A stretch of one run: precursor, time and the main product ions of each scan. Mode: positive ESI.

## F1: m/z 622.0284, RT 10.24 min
135.008: 19%
173.121: 10%
185.985: 12%
226.981: 13%
242.109: 10%
269.801: 12%
282.214: 13%
288.995: 11%
290.925: 24%
292.089: 13%
301.207: 11%
322.801: 15%
352.947: 10%
372.039: 15%
412.696: 16%
446.710: 11%
458.143: 10%
539.629: 14%
539.984: 12%
619.374: 39%
620.362: 11%
622.029: 100%

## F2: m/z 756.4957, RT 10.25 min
81.030: 5%
87.045: 8%
183.066: 2%
184.073: 9%
229.144: 2%
302.822: 3%
316.199: 2%
441.300: 3%
548.487: 3%
662.466: 2%
669.457: 2%
675.533: 3%
711.968: 3%
725.377: 2%
733.503: 6%
733.997: 7%
734.489: 4%
748.743: 2%
754.021: 22%
754.524: 12%
754.922: 2%
756.492: 100%

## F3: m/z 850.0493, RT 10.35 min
117.088: 9%
140.969: 9%
152.044: 10%
158.991: 9%
184.074: 86%
203.844: 11%
227.049: 8%
285.814: 11%
292.994: 9%
431.945: 8%
444.757: 9%
521.992: 9%
542.365: 8%
543.955: 12%
563.975: 8%
808.004: 100%
809.015: 34%
815.561: 9%
846.086: 38%
846.572: 14%
847.080: 11%
850.052: 31%

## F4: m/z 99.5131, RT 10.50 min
88.005: 45%
92.952: 18%
97.009: 100%
98.006: 15%

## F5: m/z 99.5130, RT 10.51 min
88.006: 23%
96.974: 25%
97.010: 100%
98.009: 35%

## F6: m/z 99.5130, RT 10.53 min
78.991: 20%
97.010: 100%
97.072: 8%

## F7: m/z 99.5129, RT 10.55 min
88.005: 36%
89.001: 21%
96.011: 17%
96.994: 20%
97.010: 100%

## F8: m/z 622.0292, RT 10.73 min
80.946: 7%
183.956: 9%
202.019: 6%
203.087: 6%
210.915: 8%
290.936: 6%
291.948: 9%
331.245: 6%
345.091: 6%
351.961: 7%
413.985: 12%
456.946: 8%
476.014: 6%
479.006: 7%
503.676: 6%
507.268: 6%
519.318: 6%
528.359: 6%
615.600: 6%
619.368: 47%
620.367: 28%
622.023: 100%

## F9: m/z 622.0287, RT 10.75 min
115.957: 8%
132.990: 7%
157.123: 7%
184.890: 12%
209.915: 8%
246.906: 9%
247.920: 6%
284.807: 9%
286.941: 6%
308.915: 7%
351.961: 6%
393.964: 7%
394.025: 7%
427.341: 6%
463.230: 8%
473.268: 6%
540.050: 7%
573.365: 10%
619.370: 41%
620.369: 19%
620.464: 6%
622.029: 100%

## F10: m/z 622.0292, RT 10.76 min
90.978: 9%
168.079: 9%
170.058: 8%
178.878: 7%
184.891: 12%
190.900: 9%
244.169: 7%
258.815: 7%
266.929: 7%
269.166: 8%
287.946: 8%
316.847: 7%
378.747: 8%
399.970: 8%
515.319: 9%
540.001: 8%
579.309: 8%
619.159: 8%
619.350: 23%
619.372: 21%
620.358: 16%
622.030: 100%

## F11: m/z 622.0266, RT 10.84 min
87.047: 12%
115.076: 14%
117.963: 11%
140.902: 11%
191.910: 11%
271.108: 15%
273.955: 11%
284.818: 9%
331.956: 12%
337.116: 9%
530.837: 9%
530.936: 12%
546.925: 9%
558.020: 12%
573.336: 11%
578.799: 8%
581.360: 9%
606.229: 13%
619.319: 19%
619.368: 77%
620.377: 41%
622.026: 100%

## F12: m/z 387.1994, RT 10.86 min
90.979: 6%
153.032: 10%
184.071: 7%
190.882: 9%
194.866: 11%
275.196: 6%
301.015: 5%
303.838: 6%
320.865: 7%
329.326: 9%
338.351: 6%
341.197: 21%
342.773: 6%
345.852: 9%
348.745: 9%
350.297: 8%
352.840: 7%
362.788: 9%
382.827: 6%
385.125: 7%
385.261: 28%
387.200: 100%

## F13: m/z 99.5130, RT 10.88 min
79.000: 66%
88.003: 100%
89.002: 55%
97.009: 77%
98.007: 34%

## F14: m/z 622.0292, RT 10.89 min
79.057: 7%
80.950: 10%
161.077: 7%
190.907: 11%
269.946: 12%
278.813: 8%
285.949: 9%
289.948: 12%
306.043: 7%
329.956: 13%
351.197: 8%
394.680: 7%
441.366: 7%
475.990: 8%
506.689: 9%
539.968: 10%
586.657: 11%
618.593: 7%
619.367: 71%
619.449: 8%
620.374: 23%
622.028: 100%

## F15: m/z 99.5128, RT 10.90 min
80.939: 10%
88.006: 32%
91.006: 17%
97.010: 100%
98.008: 13%

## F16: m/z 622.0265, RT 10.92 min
119.984: 9%
190.905: 13%
204.978: 10%
212.916: 12%
267.899: 10%
284.816: 14%
287.945: 12%
331.953: 11%
349.955: 10%
371.240: 10%
411.992: 9%
455.967: 9%
503.395: 11%
521.144: 10%
540.004: 22%
555.674: 11%
573.365: 22%
602.023: 10%
618.842: 10%
619.373: 78%
620.369: 60%
622.035: 100%

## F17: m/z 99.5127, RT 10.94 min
78.995: 16%
88.004: 82%
89.005: 60%
97.009: 100%

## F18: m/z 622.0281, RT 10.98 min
132.973: 6%
174.995: 7%
177.136: 8%
182.054: 5%
225.929: 8%
233.167: 6%
242.855: 7%
261.087: 6%
269.938: 7%
306.165: 6%
311.070: 9%
331.958: 6%
354.910: 9%
408.895: 6%
415.991: 6%
475.980: 8%
481.291: 7%
538.701: 6%
619.367: 24%
620.370: 23%
620.427: 8%
622.025: 100%

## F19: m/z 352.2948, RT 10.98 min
79.058: 9%
86.100: 9%
104.107: 8%
112.123: 12%
123.081: 10%
125.006: 8%
155.141: 7%
184.048: 8%
184.076: 100%
184.892: 8%
185.077: 8%
186.085: 7%
189.007: 12%
215.908: 12%
239.245: 10%
256.230: 9%
264.224: 9%
264.268: 30%
265.275: 8%
308.229: 12%
328.993: 10%
343.290: 8%

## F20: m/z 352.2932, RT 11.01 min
97.100: 10%
162.904: 6%
183.224: 6%
184.074: 100%
186.970: 11%
229.232: 12%
239.228: 7%
257.270: 10%
263.152: 11%
264.269: 46%
265.272: 16%
282.915: 7%
284.813: 10%
308.896: 8%
322.764: 8%
343.286: 30%
344.288: 10%

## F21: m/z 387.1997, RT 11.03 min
80.948: 18%
171.054: 17%
184.895: 12%
216.888: 8%
230.896: 7%
241.236: 8%
270.769: 8%
271.076: 11%
271.133: 9%
278.136: 7%
296.256: 9%
303.043: 10%
320.866: 6%
339.342: 9%
341.182: 5%
342.188: 9%
348.744: 6%
355.195: 8%
384.968: 6%
385.257: 16%
385.364: 10%
387.197: 100%

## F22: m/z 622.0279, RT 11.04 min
165.948: 6%
189.075: 6%
190.895: 5%
208.896: 7%
222.154: 6%
233.168: 8%
244.922: 6%
284.821: 5%
291.835: 7%
325.298: 6%
349.969: 5%
360.833: 5%
462.751: 5%
481.351: 5%
484.166: 6%
558.022: 14%
573.346: 13%
586.603: 6%
601.020: 5%
619.366: 50%
620.368: 17%
622.028: 100%

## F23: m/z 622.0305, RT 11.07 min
80.948: 8%
140.067: 8%
190.906: 11%
205.160: 7%
243.942: 10%
256.941: 7%
260.185: 10%
289.883: 7%
316.213: 7%
340.284: 7%
351.960: 9%
436.899: 7%
452.731: 12%
453.719: 8%
461.725: 7%
580.830: 7%
584.659: 9%
599.905: 8%
619.369: 73%
619.477: 10%
620.372: 32%
622.027: 100%

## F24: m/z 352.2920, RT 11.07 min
79.024: 11%
80.949: 9%
86.095: 9%
104.109: 12%
107.070: 7%
113.092: 9%
162.907: 6%
184.017: 8%
184.074: 100%
185.075: 10%
219.206: 9%
239.238: 7%
264.269: 70%
266.275: 8%
274.042: 8%
276.120: 9%
284.847: 8%
295.115: 7%
323.252: 11%
336.270: 7%
343.285: 33%
343.790: 16%

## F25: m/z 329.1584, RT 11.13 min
80.948: 7%
162.905: 23%
218.887: 10%
220.869: 7%
240.876: 6%
244.867: 8%
245.885: 6%
248.904: 7%
251.917: 7%
253.914: 11%
263.867: 7%
263.890: 6%
264.899: 7%
270.913: 7%
271.910: 6%
272.861: 7%
281.904: 17%
285.874: 7%
302.823: 7%
307.207: 8%
327.212: 8%
329.159: 100%

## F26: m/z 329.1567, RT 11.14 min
90.976: 9%
132.102: 9%
190.121: 15%
194.868: 8%
216.889: 7%
228.987: 10%
232.857: 8%
235.895: 15%
245.876: 9%
257.891: 8%
262.897: 7%
263.891: 40%
265.886: 19%
281.898: 14%
282.277: 8%
282.934: 7%
283.910: 9%
284.814: 12%
284.910: 12%
296.174: 13%
296.681: 11%
329.161: 100%

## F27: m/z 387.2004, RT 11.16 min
80.950: 17%
90.979: 10%
162.890: 7%
223.030: 9%
228.896: 7%
233.901: 7%
235.894: 8%
245.850: 6%
258.166: 8%
267.026: 7%
282.822: 6%
304.008: 11%
341.176: 6%
342.776: 12%
346.765: 6%
357.807: 6%
372.744: 9%
384.274: 10%
385.137: 13%
385.256: 39%
385.294: 15%
387.201: 100%

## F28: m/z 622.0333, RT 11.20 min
87.047: 6%
123.067: 9%
169.939: 6%
190.904: 20%
208.977: 8%
233.181: 5%
270.005: 7%
284.814: 6%
285.806: 8%
290.830: 10%
303.713: 7%
356.950: 5%
409.251: 6%
454.844: 5%
477.978: 7%
540.050: 7%
573.366: 6%
619.315: 7%
619.369: 74%
619.708: 7%
620.371: 22%
622.028: 100%

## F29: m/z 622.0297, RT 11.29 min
117.098: 12%
140.961: 10%
167.026: 10%
175.130: 11%
215.150: 12%
233.173: 17%
244.161: 9%
264.267: 10%
267.170: 15%
268.972: 12%
285.011: 9%
287.954: 10%
302.820: 12%
305.866: 11%
366.768: 9%
381.953: 17%
456.010: 12%
481.383: 15%
573.356: 17%
619.375: 98%
620.362: 43%
622.024: 100%

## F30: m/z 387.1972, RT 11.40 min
94.944: 13%
135.005: 18%
138.981: 21%
182.868: 15%
190.897: 46%
191.025: 19%
269.220: 41%
278.025: 28%
283.068: 29%
298.226: 21%
300.815: 25%
331.135: 20%
333.200: 27%
339.792: 13%
340.103: 19%
341.195: 49%
349.279: 22%
366.990: 20%
384.011: 22%
385.171: 23%
385.255: 100%
385.317: 34%

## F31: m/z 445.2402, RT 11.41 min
80.949: 11%
90.967: 14%
107.964: 16%
113.062: 16%
168.122: 15%
200.951: 9%
205.134: 13%
222.976: 16%
228.903: 10%
242.842: 18%
245.268: 14%
340.121: 10%
359.206: 15%
366.728: 12%
377.114: 12%
397.852: 11%
399.252: 19%
402.724: 14%
436.099: 10%
443.290: 14%
443.332: 71%
445.240: 100%

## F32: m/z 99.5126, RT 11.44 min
88.005: 22%
96.011: 20%
97.010: 100%
98.007: 17%

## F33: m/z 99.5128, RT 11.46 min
88.003: 31%
97.009: 100%

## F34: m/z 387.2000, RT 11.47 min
80.947: 14%
82.944: 8%
117.958: 11%
123.116: 9%
132.988: 9%
135.009: 7%
163.964: 8%
190.900: 6%
218.913: 13%
255.217: 6%
284.810: 9%
293.079: 11%
302.936: 10%
317.146: 7%
335.834: 13%
338.808: 8%
341.192: 29%
353.830: 10%
362.097: 7%
380.248: 14%
385.258: 51%
387.199: 100%

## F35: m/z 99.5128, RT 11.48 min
88.004: 100%
90.000: 25%
97.010: 80%
98.009: 31%

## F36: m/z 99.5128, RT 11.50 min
88.001: 43%
97.011: 100%
98.007: 22%

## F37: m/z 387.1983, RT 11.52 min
80.938: 9%
82.948: 8%
111.116: 8%
130.049: 7%
133.975: 11%
161.978: 8%
167.010: 12%
231.928: 12%
258.949: 10%
268.820: 10%
269.860: 7%
339.351: 16%
341.199: 19%
342.201: 10%
344.765: 9%
357.807: 10%
362.022: 10%
362.845: 11%
381.782: 11%
385.259: 33%
385.301: 29%
387.198: 100%

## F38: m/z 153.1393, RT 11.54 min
91.958: 14%
106.064: 9%
112.087: 8%
133.929: 8%
144.972: 7%
153.140: 100%

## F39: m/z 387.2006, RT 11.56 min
80.947: 10%
82.945: 8%
116.973: 6%
168.998: 8%
182.904: 7%
184.890: 26%
237.145: 7%
275.201: 6%
293.229: 6%
304.995: 10%
306.854: 6%
313.189: 8%
340.366: 9%
340.809: 7%
341.200: 10%
343.793: 6%
361.824: 6%
385.045: 6%
385.107: 6%
385.263: 43%
385.310: 9%
387.199: 100%

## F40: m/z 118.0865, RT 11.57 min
77.939: 3%
118.086: 100%

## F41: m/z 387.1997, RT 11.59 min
80.948: 30%
83.083: 12%
87.045: 12%
96.091: 8%
140.991: 10%
202.009: 8%
217.076: 10%
247.006: 10%
272.055: 11%
283.154: 19%
284.810: 8%
322.797: 10%
335.012: 9%
340.769: 10%
341.193: 13%
342.776: 12%
344.777: 11%
346.085: 10%
385.144: 10%
385.263: 87%
385.305: 13%
387.196: 100%

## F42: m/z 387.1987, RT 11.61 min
80.949: 8%
116.969: 6%
133.098: 7%
182.154: 5%
184.893: 6%
218.919: 4%
245.120: 7%
246.971: 5%
251.877: 9%
251.906: 9%
258.811: 6%
296.170: 7%
296.900: 9%
338.340: 6%
342.195: 5%
342.779: 5%
346.820: 10%
347.126: 8%
365.815: 8%
385.254: 34%
385.288: 23%
387.201: 100%

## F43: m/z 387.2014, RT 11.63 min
79.053: 7%
80.947: 31%
129.055: 8%
145.955: 6%
163.155: 8%
168.062: 6%
184.897: 6%
205.040: 7%
208.906: 5%
233.086: 11%
233.894: 6%
238.892: 6%
264.800: 6%
283.085: 6%
334.944: 6%
342.773: 8%
344.784: 12%
383.744: 6%
385.197: 6%
385.255: 46%
385.295: 21%
387.199: 100%

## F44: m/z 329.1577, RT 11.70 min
84.043: 7%
90.974: 13%
117.959: 6%
158.966: 10%
180.920: 11%
187.115: 7%
235.899: 11%
236.895: 6%
240.876: 6%
245.875: 23%
262.911: 9%
263.887: 12%
277.767: 10%
280.900: 8%
281.848: 7%
281.898: 14%
282.921: 10%
283.141: 9%
286.869: 7%
305.138: 9%
323.956: 7%
329.155: 100%

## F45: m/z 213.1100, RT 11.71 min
130.082: 7%
139.990: 9%
160.001: 11%
213.111: 100%

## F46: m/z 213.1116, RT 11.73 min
130.086: 16%
213.111: 100%

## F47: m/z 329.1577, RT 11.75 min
82.947: 15%
145.061: 14%
158.118: 13%
160.911: 11%
162.905: 21%
165.115: 12%
180.919: 14%
184.885: 12%
185.106: 15%
205.892: 10%
237.899: 10%
245.875: 16%
253.049: 27%
253.911: 15%
262.898: 15%
263.891: 38%
280.909: 10%
282.901: 21%
289.825: 11%
295.915: 14%
327.219: 16%
329.157: 100%

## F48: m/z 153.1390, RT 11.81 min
109.094: 6%
112.086: 8%
133.933: 9%
135.929: 13%
148.961: 6%
151.121: 9%
153.141: 100%

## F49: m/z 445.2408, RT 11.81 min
80.947: 11%
111.002: 7%
148.931: 10%
171.084: 6%
206.894: 6%
253.993: 9%
277.109: 6%
278.816: 4%
284.816: 8%
299.144: 6%
342.765: 4%
354.811: 6%
399.115: 5%
399.221: 5%
405.009: 7%
419.977: 6%
420.884: 4%
443.218: 6%
443.254: 4%
443.294: 21%
443.328: 29%
445.241: 100%

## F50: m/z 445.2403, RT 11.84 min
107.965: 15%
162.014: 6%
184.888: 12%
191.905: 6%
209.961: 10%
220.859: 5%
249.069: 5%
254.823: 5%
269.154: 5%
270.869: 9%
275.005: 6%
275.881: 5%
304.971: 7%
339.072: 7%
343.055: 4%
358.727: 6%
399.231: 13%
400.820: 9%
428.740: 6%
443.266: 5%
443.344: 8%
445.243: 100%

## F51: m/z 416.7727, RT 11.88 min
80.948: 100%
86.095: 10%
162.909: 10%
178.983: 14%
184.896: 14%
190.904: 9%
191.900: 13%
201.960: 15%
206.892: 10%
208.897: 12%
208.951: 11%
223.891: 11%
228.074: 9%
246.936: 13%
273.120: 10%
281.081: 11%
352.946: 11%
375.076: 9%
396.212: 9%
414.297: 14%
415.239: 22%
415.271: 14%

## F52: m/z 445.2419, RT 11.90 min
80.948: 18%
107.968: 19%
159.967: 6%
216.919: 6%
218.916: 7%
219.099: 11%
229.146: 9%
233.936: 7%
242.848: 11%
242.937: 7%
276.815: 7%
305.923: 10%
315.126: 8%
353.229: 11%
379.849: 8%
399.235: 10%
400.764: 8%
436.870: 6%
439.847: 6%
443.302: 21%
443.337: 39%
445.241: 100%

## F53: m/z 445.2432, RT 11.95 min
80.950: 13%
90.977: 4%
107.969: 4%
160.039: 4%
165.070: 3%
182.901: 5%
184.887: 8%
184.973: 4%
265.105: 4%
275.026: 7%
277.101: 5%
292.858: 4%
305.026: 4%
323.993: 5%
334.996: 4%
344.765: 4%
399.235: 7%
425.023: 4%
443.152: 4%
443.315: 9%
443.346: 10%
445.241: 100%

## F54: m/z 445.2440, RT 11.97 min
80.950: 9%
107.972: 4%
139.033: 5%
149.020: 5%
167.037: 6%
198.921: 4%
213.099: 6%
216.913: 8%
245.061: 8%
307.881: 5%
308.822: 4%
341.199: 5%
342.196: 4%
344.761: 4%
353.229: 5%
378.776: 6%
399.234: 7%
430.090: 4%
443.288: 4%
443.332: 33%
443.392: 4%
445.245: 100%

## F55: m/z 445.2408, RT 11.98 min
140.069: 7%
140.962: 20%
143.009: 8%
169.056: 10%
189.078: 10%
196.866: 8%
208.913: 8%
209.117: 7%
216.921: 13%
217.108: 8%
253.028: 8%
315.811: 11%
316.848: 9%
330.795: 8%
343.770: 7%
398.831: 7%
399.230: 13%
402.712: 9%
408.151: 8%
443.299: 20%
443.333: 47%
445.241: 100%

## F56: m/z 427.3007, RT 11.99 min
80.947: 5%
82.946: 6%
148.939: 8%
151.157: 4%
175.033: 6%
184.888: 6%
188.895: 4%
191.029: 6%
191.902: 7%
267.016: 5%
275.956: 6%
302.825: 4%
319.002: 5%
353.155: 3%
362.910: 4%
373.805: 5%
378.818: 6%
380.918: 4%
423.123: 5%
424.807: 4%
425.287: 13%
427.303: 100%

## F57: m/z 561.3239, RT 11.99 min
80.948: 14%
132.987: 14%
134.970: 7%
140.065: 8%
190.938: 9%
192.883: 7%
198.864: 8%
218.928: 7%
282.277: 19%
304.247: 7%
305.180: 7%
344.767: 11%
390.915: 7%
426.044: 7%
473.161: 6%
474.665: 6%
496.672: 6%
519.962: 7%
559.378: 100%
559.479: 14%
559.522: 53%
561.326: 62%

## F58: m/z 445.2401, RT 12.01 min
80.951: 11%
96.915: 6%
119.959: 7%
184.900: 9%
202.901: 6%
226.918: 7%
238.916: 7%
245.093: 6%
291.001: 5%
301.062: 8%
303.089: 5%
341.206: 8%
342.772: 6%
361.694: 8%
395.819: 8%
397.144: 6%
399.235: 12%
400.244: 8%
409.016: 5%
443.313: 14%
443.332: 15%
445.240: 100%

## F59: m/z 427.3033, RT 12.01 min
80.951: 6%
82.945: 14%
90.975: 10%
115.968: 5%
135.005: 5%
140.910: 12%
165.927: 5%
190.902: 9%
228.224: 10%
242.839: 5%
245.215: 6%
256.823: 13%
258.810: 5%
284.815: 5%
285.817: 6%
336.338: 6%
363.001: 6%
389.771: 5%
399.208: 5%
425.323: 6%
425.357: 5%
427.306: 100%

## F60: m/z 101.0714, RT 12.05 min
100.509: 25%
101.043: 11%
101.072: 100%

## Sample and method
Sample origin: Mus musculus
Instrument: Bruker impact HD (Q-TOF)
Preparation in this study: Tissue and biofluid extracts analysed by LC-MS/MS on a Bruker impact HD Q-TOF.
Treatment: saline (vehicle control)
Material: serum
Time: embryonic day 17.5
Dataset: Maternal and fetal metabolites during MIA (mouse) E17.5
